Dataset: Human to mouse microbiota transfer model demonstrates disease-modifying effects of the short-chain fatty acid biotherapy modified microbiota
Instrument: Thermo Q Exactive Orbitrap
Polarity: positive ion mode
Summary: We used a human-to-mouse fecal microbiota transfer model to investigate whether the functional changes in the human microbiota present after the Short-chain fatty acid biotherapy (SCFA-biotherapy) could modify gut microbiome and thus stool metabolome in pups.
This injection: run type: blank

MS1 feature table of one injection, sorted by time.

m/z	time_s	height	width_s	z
277.1827	1718	8.7e4	7	-
152.0169	1719	3.3e5	20	-
229.2000	1719	1.2e5	38	-
169.0338	1719	1.1e5	30	-
327.0093	1719	1.1e5	5	-
553.0088	1719	9.5e4	7	-
124.0873	1720	1.5e5	10	-
112.0508	1720	8.8e4	31	-
340.3295	1721	1.6e5	8	-
235.9133	1726	1.1e5	19	-
212.1169	1726	1.1e5	86	-
157.1704	1729	1.2e5	78	-
298.9091	1732	1.1e5	60	-
119.0819	1735	3.8e5	6	-
192.9451	1735	1.6e5	49	-
341.0372	1735	9.5e4	49	-
103.0868	1736	3.1e5	15	-
85.0762	1736	1.6e5	26	-
232.9373	1736	1.5e5	62	-
107.9670	1738	4.4e5	102	-
277.9226	1741	9.2e4	37	-
340.2265	1755	1.4e5	31	-
152.0363	1755	1.3e5	23	-
198.1285	1755	1.4e5	30	-
161.0714	1761	1.0e5	47	-
166.0894	1764	1.2e5	39	-
340.3276	1768	9.3e4	7	-
119.0818	1769	3.2e5	12	-
85.0762	1770	2.2e5	11	-
172.0722	1770	9.1e4	17	-
85.0510	1784	9.1e4	118	-
124.0872	1795	1.3e5	6	-
103.0868	1808	4.4e5	6	-
85.0762	1808	2.1e5	7	-
110.0715	1808	1.7e5	9	-
101.0711	1808	1.5e5	12	-
166.0893	1810	1.1e5	20	-
172.0721	1815	9.0e4	28	-
85.0762	1816	2.4e5	7	-
128.0822	1816	2.2e5	5	-
144.0771	1816	1.2e5	15	-
233.9155	1817	9.0e4	14	-
166.0884	1824	9.7e4	15	-
103.0868	1832	2.8e5	8	-
340.3282	1838	1.4e5	10	-
212.1292	1838	9.2e4	5	-
166.0891	1838	9.1e4	17	-
340.1917	1845	8.8e4	11	-
119.0818	1851	1.6e5	13	-
85.0761	1852	1.1e5	13	-
340.2941	1853	1.1e5	20	-
340.2037	1853	1.0e5	55	-
340.3293	1854	9.5e4	10	-
103.0868	1860	2.8e5	6	-
85.0762	1862	1.2e5	7	-
98.0714	1868	1.5e5	4	-
126.0665	1868	1.1e5	8	-
340.2942	1877	1.1e5	7	-
103.0867	1878	2.4e5	6	-
119.0818	1878	1.8e5	4	-
103.0867	1882	3.3e5	5	-
340.2039	1886	9.5e4	25	-
340.3296	1888	1.0e5	14	-
103.0867	1899	2.9e5	6	-
119.0818	1899	2.6e5	5	-
103.0868	1908	2.7e5	4	-
